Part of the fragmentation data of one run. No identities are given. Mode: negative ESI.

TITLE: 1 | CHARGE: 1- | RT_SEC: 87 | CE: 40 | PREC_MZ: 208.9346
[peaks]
154.9471 <38>;
172.9577 <53>;
196.2256 <30>;
202.0788 <1000>;
203.0827 <107>
END

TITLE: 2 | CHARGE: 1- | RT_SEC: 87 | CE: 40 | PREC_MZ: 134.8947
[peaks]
99.9257 <27>;
134.8947 <1000>
END

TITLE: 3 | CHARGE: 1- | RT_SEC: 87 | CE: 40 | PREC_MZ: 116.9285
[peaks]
73.0295 <15>;
89.0243 <7>;
99.9258 <122>;
116.9286 <1000>
END

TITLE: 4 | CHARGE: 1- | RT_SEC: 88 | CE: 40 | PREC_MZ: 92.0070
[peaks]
44.9982 <938>;
46.0016 <1000>
END

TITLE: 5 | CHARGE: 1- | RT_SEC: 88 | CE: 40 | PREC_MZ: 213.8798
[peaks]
159.8930 <112>;
177.9032 <1000>;
202.0789 <424>;
203.0824 <54>;
213.8805 <40>
END

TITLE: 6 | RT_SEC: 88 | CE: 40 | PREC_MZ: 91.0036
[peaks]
44.9982 <1000>
END

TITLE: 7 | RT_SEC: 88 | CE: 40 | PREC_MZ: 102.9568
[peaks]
44.9983 <382>;
59.0140 <1000>;
102.9571 <829>
END

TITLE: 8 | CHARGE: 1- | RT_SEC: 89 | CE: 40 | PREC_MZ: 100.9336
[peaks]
83.9309 <9>;
100.9336 <1000>
END

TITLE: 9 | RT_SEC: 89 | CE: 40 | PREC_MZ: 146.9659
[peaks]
61.9884 <1000>;
102.9316 <80>;
146.9660 <71>
END

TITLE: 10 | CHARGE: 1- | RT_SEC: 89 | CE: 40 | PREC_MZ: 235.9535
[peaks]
61.9884 <1000>;
101.9411 <39>;
145.9309 <38>;
202.0790 <295>;
203.0826 <57>
END

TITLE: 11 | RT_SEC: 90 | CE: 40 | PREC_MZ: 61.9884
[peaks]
61.9884 <1000>
END

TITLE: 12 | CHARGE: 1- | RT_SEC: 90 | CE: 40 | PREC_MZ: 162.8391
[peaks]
61.9883 <65>;
118.9926 <1000>;
162.8394 <941>
END

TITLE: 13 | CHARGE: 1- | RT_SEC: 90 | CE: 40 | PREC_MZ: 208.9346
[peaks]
61.9884 <42>;
154.9469 <81>;
172.9580 <61>;
202.0787 <1000>;
203.0826 <160>;
208.9354 <89>
END

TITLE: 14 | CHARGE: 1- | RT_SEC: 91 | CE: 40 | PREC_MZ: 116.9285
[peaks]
73.0295 <23>;
89.0246 <7>;
99.9258 <121>;
116.9286 <1000>
END

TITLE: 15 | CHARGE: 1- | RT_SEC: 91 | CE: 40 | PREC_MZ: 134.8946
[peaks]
99.9256 <25>;
134.8947 <1000>
END

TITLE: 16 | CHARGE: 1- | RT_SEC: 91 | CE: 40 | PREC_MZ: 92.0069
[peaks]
44.9982 <942>;
46.0016 <1000>
END

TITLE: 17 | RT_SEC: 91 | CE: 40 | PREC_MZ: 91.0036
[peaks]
44.9982 <1000>
END

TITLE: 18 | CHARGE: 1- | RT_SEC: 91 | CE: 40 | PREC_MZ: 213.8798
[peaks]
159.8930 <99>;
177.9032 <1000>;
202.0790 <272>;
203.0822 <54>;
213.8812 <33>
END

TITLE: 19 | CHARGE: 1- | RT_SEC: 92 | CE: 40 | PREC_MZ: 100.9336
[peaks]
83.9309 <10>;
100.9336 <1000>
END

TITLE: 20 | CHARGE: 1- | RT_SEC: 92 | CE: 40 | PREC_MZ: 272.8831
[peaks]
116.9285 <1000>;
202.0788 <593>;
203.0828 <84>;
272.8831 <351>
END

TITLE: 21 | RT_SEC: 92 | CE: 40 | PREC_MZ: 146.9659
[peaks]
61.9884 <1000>;
102.9317 <79>;
102.9485 <34>;
146.9660 <60>
END

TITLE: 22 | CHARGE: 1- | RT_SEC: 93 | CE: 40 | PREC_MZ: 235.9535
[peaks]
61.9884 <1000>;
101.9409 <51>;
145.9312 <32>;
202.0787 <272>;
203.0825 <54>
END

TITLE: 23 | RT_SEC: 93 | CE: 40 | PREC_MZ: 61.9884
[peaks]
61.9884 <1000>
END

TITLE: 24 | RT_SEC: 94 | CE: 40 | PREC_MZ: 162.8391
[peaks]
61.9884 <35>;
118.9926 <879>;
162.8392 <1000>
END

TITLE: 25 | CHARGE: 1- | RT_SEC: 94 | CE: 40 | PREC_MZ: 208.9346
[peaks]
51.0391 <36>;
59.0390 <31>;
154.9481 <113>;
172.9576 <59>;
202.0789 <1000>;
202.1036 <46>;
203.0836 <150>;
208.9352 <98>
END

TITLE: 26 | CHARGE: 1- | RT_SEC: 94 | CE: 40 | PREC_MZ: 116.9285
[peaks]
73.0295 <22>;
99.9258 <118>;
116.9286 <1000>
END

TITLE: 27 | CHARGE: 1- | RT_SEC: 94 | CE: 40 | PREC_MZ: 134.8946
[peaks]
99.9256 <26>;
134.8947 <1000>
END

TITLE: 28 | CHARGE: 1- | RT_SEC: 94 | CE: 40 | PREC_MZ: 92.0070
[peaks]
44.9982 <967>;
46.0016 <1000>
END

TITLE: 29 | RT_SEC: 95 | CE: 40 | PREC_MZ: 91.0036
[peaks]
44.9982 <1000>
END

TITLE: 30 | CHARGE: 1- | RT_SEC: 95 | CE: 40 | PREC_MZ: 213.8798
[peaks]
159.8924 <106>;
177.9031 <1000>;
202.0788 <275>;
203.0819 <38>;
213.8808 <36>
END

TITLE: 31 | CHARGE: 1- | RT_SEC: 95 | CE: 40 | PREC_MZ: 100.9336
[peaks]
83.9308 <11>;
100.9336 <1000>
END

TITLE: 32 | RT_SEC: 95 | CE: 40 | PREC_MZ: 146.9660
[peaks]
61.9884 <1000>;
102.9316 <65>;
102.9486 <38>;
146.9661 <64>
END

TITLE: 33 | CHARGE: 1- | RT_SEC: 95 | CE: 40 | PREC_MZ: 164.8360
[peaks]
44.9982 <105>;
84.0199 <30>;
96.9601 <36>;
96.9698 <44>;
121.0296 <57>;
127.0261 <93>;
136.9328 <43>;
164.8364 <1000>
END

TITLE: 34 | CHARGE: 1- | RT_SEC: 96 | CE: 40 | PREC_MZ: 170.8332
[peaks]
86.0725 <20>;
102.9569 <46>;
126.8811 <540>;
170.8333 <1000>
END

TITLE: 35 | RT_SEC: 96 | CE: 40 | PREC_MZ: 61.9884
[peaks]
61.9884 <1000>
END

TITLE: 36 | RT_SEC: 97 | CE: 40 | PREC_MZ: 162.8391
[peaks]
118.9926 <244>;
162.8393 <1000>
END

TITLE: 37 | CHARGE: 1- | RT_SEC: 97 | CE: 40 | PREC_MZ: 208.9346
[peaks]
84.9008 <35>;
92.9284 <140>;
154.9475 <120>;
172.9586 <83>;
202.0791 <1000>;
203.0832 <172>;
208.9347 <108>
END

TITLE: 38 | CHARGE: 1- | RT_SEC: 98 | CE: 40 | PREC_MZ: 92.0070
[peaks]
44.9982 <935>;
46.0016 <1000>
END

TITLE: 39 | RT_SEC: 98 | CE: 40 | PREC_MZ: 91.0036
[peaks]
44.9982 <1000>
END

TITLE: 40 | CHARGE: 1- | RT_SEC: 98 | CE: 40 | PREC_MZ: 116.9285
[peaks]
73.0295 <18>;
99.9258 <121>;
116.9286 <1000>
END

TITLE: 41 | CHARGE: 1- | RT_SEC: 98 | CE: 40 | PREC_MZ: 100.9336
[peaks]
83.9309 <10>;
100.9336 <1000>
END

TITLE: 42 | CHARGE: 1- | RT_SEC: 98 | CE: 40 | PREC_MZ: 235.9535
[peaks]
61.9884 <1000>;
101.9409 <93>;
145.9314 <84>;
202.0789 <496>;
203.0827 <80>
END

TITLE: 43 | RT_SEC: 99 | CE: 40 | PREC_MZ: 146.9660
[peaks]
61.9884 <1000>;
102.9314 <38>;
102.9487 <39>;
146.9660 <64>
END

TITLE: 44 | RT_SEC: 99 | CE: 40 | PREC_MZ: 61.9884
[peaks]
61.9884 <1000>
END

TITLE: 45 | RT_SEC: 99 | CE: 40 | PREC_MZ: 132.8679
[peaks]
40.9255 <6>;
68.9958 <10>;
112.9865 <11>;
115.9209 <12>;
124.8920 <6>;
132.8679 <1000>
END

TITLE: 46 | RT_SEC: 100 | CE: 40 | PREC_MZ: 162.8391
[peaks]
118.9926 <645>;
162.8392 <1000>
END

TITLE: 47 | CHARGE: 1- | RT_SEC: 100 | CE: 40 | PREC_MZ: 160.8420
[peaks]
41.9066 <5>;
82.9530 <6>;
92.9285 <5>;
125.8995 <11>;
160.8421 <1000>
END

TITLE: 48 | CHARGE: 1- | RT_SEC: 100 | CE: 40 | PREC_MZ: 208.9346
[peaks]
46.9308 <35>;
92.9282 <50>;
154.9478 <183>;
172.9577 <104>;
202.0789 <1000>;
203.0821 <183>;
208.9344 <150>
END

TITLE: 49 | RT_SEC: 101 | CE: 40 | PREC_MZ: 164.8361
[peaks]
44.9982 <38>;
96.9696 <59>;
102.9289 <16>;
121.0291 <30>;
164.8362 <1000>
END

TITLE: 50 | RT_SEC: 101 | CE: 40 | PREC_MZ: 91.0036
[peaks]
44.9982 <1000>
END

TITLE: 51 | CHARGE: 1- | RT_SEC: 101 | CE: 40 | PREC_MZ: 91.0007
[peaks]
44.9982 <966>;
46.0016 <1000>
END

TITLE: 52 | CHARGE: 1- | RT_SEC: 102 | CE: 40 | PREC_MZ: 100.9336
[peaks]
83.9309 <7>;
100.9336 <1000>
END

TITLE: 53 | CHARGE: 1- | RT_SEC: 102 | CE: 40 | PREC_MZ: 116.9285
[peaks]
73.0296 <37>;
99.9258 <126>;
116.9286 <1000>
END

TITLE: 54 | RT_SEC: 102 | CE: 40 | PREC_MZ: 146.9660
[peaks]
61.9884 <1000>;
102.9317 <30>;
102.9487 <46>;
146.9661 <61>
END

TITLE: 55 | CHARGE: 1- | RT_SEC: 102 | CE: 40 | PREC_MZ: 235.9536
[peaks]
61.9884 <1000>;
101.9409 <62>;
145.9313 <49>;
202.0789 <250>;
203.0833 <51>
END

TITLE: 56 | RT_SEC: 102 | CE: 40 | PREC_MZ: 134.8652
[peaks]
99.9257 <7>;
134.8655 <1000>
END

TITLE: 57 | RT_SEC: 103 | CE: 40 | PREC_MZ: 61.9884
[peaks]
61.9884 <1000>
END

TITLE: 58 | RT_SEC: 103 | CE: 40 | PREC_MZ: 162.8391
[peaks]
118.9926 <1000>;
162.8391 <686>
END

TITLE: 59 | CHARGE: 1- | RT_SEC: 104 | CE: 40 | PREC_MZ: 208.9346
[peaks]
154.9479 <121>;
172.9579 <136>;
202.0790 <1000>;
203.0827 <149>;
208.9345 <102>
END

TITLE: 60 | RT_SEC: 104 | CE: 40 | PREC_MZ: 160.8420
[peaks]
51.9230 <16>;
92.9284 <29>;
108.9974 <15>;
112.0758 <16>;
157.8801 <17>;
160.8422 <1000>
END

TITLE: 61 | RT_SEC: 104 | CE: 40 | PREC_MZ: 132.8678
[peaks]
68.9958 <7>;
112.9854 <7>;
132.8679 <1000>
END

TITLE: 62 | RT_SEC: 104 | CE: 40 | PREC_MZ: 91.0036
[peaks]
44.9982 <1000>
END

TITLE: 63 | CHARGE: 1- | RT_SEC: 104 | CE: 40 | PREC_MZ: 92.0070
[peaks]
44.9982 <979>;
46.0016 <1000>
END

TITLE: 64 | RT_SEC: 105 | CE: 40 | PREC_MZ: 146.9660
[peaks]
61.9884 <1000>;
102.9488 <32>;
146.9661 <68>
END

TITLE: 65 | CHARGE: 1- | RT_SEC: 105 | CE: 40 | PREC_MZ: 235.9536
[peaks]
61.9884 <1000>;
101.9410 <80>;
145.9310 <75>;
202.0789 <413>;
203.0817 <55>
END

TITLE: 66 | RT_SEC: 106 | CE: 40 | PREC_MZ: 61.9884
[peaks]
61.9884 <1000>
END

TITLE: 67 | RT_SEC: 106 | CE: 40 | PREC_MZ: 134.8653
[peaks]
134.8381 <11>;
134.8654 <1000>;
134.8927 <9>
END

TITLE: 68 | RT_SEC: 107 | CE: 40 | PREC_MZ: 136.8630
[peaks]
92.9200 <22>;
93.0345 <36>;
93.0457 <12>;
136.8628 <1000>
END

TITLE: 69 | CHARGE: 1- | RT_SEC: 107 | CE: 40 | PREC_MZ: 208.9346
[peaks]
154.9477 <75>;
172.9585 <76>;
202.0542 <40>;
202.0789 <1000>;
203.0826 <144>;
208.9351 <76>
END

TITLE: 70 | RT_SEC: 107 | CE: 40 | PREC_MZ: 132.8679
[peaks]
112.9853 <6>;
132.8679 <1000>
END

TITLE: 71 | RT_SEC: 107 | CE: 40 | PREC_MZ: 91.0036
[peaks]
44.9982 <1000>
END

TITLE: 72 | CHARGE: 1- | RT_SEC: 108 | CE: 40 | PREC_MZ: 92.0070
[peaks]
44.9983 <1000>;
46.0016 <934>
END

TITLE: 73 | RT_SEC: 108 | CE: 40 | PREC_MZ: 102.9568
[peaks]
44.9983 <867>;
51.0013 <290>;
59.0138 <357>;
79.9669 <301>;
102.9569 <1000>
END

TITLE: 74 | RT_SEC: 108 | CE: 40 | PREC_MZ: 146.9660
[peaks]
61.9884 <1000>;
102.9489 <50>;
146.9661 <61>
END

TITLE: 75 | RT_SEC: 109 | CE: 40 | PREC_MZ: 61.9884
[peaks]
61.9884 <1000>
END

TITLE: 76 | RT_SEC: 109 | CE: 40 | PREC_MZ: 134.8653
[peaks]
134.8380 <10>;
134.8437 <7>;
134.8654 <1000>;
134.8923 <5>;
134.9035 <7>
END

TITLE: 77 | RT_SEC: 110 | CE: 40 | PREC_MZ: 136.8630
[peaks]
92.9201 <14>;
93.0345 <28>;
93.0460 <10>;
136.8629 <1000>
END

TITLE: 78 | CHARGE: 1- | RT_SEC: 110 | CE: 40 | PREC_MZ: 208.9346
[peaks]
58.6381 <31>;
91.3167 <34>;
106.3883 <31>;
178.1164 <35>;
202.0789 <1000>;
203.0827 <189>
END

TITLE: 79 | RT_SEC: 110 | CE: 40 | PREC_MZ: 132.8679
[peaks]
112.9857 <5>;
132.8679 <1000>
END

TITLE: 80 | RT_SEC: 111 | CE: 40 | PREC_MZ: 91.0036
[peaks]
44.9982 <1000>
END

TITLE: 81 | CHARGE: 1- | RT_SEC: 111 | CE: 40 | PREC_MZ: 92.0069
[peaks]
44.9982 <990>;
46.0016 <1000>
END

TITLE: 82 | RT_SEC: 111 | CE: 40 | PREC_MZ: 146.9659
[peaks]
58.9589 <55>;
61.9884 <1000>;
102.9487 <90>;
146.9662 <63>
END

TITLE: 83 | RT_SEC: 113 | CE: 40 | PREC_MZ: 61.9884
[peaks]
61.9884 <1000>
END

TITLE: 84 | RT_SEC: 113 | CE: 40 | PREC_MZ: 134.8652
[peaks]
134.8383 <9>;
134.8654 <1000>;
134.9039 <6>
END

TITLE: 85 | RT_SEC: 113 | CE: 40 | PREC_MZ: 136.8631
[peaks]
92.9200 <7>;
93.0345 <33>;
136.8628 <1000>
END

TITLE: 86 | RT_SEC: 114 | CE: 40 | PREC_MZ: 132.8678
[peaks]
132.8414 <10>;
132.8679 <1000>;
132.9053 <6>
END

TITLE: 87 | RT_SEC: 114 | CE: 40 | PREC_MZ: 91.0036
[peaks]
44.9982 <1000>
END

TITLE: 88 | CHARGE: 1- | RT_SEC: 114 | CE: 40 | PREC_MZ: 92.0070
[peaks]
44.9982 <940>;
46.0016 <1000>
END

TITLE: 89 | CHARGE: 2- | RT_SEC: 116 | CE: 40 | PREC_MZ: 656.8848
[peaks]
180.9729 <368>;
202.0788 <334>;
203.0825 <42>;
248.9605 <1000>;
316.9477 <719>;
384.9348 <343>;
452.9239 <87>;
520.9122 <41>
END

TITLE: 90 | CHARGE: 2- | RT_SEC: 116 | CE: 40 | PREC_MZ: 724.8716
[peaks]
180.9731 <438>;
202.0788 <359>;
203.0823 <40>;
248.9604 <814>;
316.9479 <1000>;
384.9351 <544>;
452.9230 <284>;
520.9081 <120>;
588.8970 <51>
END

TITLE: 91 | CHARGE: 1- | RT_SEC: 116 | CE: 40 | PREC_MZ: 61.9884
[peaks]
41.5580 <12>;
43.0325 <10>;
61.9884 <1000>
END

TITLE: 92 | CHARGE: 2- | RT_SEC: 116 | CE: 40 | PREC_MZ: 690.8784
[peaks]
180.9735 <183>;
202.0788 <1000>;
203.0812 <108>;
248.9610 <444>;
316.9470 <299>;
384.9354 <181>;
452.9261 <116>;
520.9106 <103>;
588.8961 <82>;
905.2646 <55>
END

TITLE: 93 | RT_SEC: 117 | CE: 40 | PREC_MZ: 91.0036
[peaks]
44.9982 <1000>
END

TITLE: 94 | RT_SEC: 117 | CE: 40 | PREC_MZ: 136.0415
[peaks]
52.0193 <139>;
54.0348 <37>;
59.0139 <84>;
70.0299 <702>;
71.0139 <200>;
72.0455 <47>;
88.0403 <516>;
98.0247 <847>;
116.0354 <1000>;
136.0415 <86>
END

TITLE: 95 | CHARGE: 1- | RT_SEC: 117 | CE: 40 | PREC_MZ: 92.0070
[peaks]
44.9982 <947>;
46.0016 <1000>
END

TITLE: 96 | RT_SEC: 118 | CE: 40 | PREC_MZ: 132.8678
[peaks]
68.9958 <6>;
112.9857 <9>;
132.8679 <1000>
END

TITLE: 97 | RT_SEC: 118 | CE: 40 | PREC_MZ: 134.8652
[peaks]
66.0097 <5>;
134.8654 <1000>
END

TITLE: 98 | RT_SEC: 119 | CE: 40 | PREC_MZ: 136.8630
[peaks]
47.0565 <6>;
50.0296 <6>;
92.9202 <10>;
93.0343 <16>;
93.0462 <9>;
136.8628 <1000>
END

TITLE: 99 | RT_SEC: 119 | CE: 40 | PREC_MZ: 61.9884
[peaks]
61.9884 <1000>
END

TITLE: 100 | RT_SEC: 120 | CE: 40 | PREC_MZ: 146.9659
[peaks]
58.9589 <74>;
61.9884 <1000>;
102.9488 <96>;
146.9661 <53>
END

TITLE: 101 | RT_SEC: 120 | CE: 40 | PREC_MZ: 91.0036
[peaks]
44.9982 <1000>
END

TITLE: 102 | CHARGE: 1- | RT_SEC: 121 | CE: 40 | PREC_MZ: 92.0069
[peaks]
44.9982 <955>;
46.0015 <1000>
END

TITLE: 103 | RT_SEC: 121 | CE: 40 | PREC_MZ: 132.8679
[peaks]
68.9957 <5>;
112.9859 <6>;
132.8679 <1000>
END

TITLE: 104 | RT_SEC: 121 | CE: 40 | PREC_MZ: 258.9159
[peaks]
58.9591 <59>;
102.9488 <618>;
146.9387 <551>;
190.9281 <214>;
191.0569 <50>;
202.0540 <47>;
202.0788 <1000>;
203.0839 <176>
END

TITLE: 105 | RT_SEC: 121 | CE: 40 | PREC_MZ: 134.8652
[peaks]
134.8379 <10>;
134.8654 <1000>;
134.9019 <5>
END

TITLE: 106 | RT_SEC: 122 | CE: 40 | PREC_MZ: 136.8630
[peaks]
46.9875 <6>;
90.9050 <6>;
92.9201 <12>;
93.0346 <21>;
93.0460 <12>;
136.8628 <1000>
END

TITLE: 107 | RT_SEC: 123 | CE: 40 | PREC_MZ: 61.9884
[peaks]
61.9884 <1000>
END

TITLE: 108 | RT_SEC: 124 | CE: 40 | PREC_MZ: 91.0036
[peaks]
44.9982 <1000>
END

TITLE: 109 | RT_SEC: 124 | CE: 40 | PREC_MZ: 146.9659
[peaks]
58.9589 <41>;
61.9884 <1000>;
102.9489 <66>;
146.9659 <59>
END

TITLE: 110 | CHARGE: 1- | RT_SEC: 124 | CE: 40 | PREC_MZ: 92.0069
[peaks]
44.9982 <921>;
46.0016 <1000>
END

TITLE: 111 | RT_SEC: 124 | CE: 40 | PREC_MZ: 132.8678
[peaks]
112.9857 <9>;
132.8679 <1000>
END

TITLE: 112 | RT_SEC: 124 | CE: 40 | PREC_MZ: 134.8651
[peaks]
66.0099 <6>;
134.8654 <1000>
END

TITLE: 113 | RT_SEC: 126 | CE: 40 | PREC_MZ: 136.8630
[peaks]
87.1135 <6>;
92.9202 <22>;
93.0345 <18>;
93.0456 <28>;
136.8629 <1000>
END

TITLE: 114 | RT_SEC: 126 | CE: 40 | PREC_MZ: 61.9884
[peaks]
61.9883 <1000>
END

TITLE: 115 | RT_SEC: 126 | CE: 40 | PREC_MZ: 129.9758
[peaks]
61.9884 <1000>
END

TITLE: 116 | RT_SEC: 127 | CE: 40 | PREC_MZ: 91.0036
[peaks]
44.9982 <1000>
END

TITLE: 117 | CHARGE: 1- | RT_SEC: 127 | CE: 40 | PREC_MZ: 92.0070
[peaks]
44.9982 <937>;
46.0016 <1000>
END

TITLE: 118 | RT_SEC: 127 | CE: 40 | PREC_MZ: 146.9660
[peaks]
58.9590 <36>;
61.9884 <1000>;
102.9488 <61>;
146.9661 <63>
END

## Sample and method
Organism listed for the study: Gastrolobium bilobum
MS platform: Thermo Orbitrap Exploris 240
Preparation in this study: Frozen ground tissue extracted with biphasic MTBE/water/acetonitrile; aqueous phase analysed by HILIC ( BEH) on Orbitrap Exploris 240, negative mode; MS/MS on pooled samples.
Treatment: untreated control
Sample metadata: tissue factor: Bacteria Extract; material: Plant; chromatography: HILIC; Acquity BEH (50 mm length × 2.1 mm i.d. 1.7 µm particle size); treatment factor: No Treatment
Dataset: Untargeted analysis of Gastrolobium bilobum
